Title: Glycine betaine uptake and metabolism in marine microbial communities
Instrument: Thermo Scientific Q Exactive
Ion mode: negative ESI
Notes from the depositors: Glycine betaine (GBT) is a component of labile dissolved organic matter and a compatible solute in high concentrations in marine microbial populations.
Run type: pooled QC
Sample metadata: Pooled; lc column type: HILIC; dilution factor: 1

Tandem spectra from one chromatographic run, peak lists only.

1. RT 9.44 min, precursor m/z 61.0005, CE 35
60.9668:6;
60.9919:999

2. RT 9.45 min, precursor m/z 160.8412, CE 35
61.9871:19;
80.9156:7;
99.0440:6;
143.0340:18;
153.1584:6;
160.8412:999

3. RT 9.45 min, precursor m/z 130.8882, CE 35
130.8882:999;
131.0353:10

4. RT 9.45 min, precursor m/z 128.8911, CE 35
85.0282:5;
128.8911:999

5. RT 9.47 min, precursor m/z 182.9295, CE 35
61.9871:999;
182.9294:258

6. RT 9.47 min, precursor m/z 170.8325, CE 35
65.0133:30;
90.9315:17;
96.9589:25;
112.9221:27;
127.0753:133;
138.8275:15;
144.0559:29;
170.8324:999

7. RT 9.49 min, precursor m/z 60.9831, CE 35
60.9919:999

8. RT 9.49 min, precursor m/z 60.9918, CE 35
60.9919:999

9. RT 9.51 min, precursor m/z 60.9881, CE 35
60.9919:999

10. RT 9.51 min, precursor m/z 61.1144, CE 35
60.9919:999

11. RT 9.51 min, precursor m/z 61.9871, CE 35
60.9919:5;
61.9871:999;
61.9951:234

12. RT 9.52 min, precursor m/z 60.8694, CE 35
60.9919:999
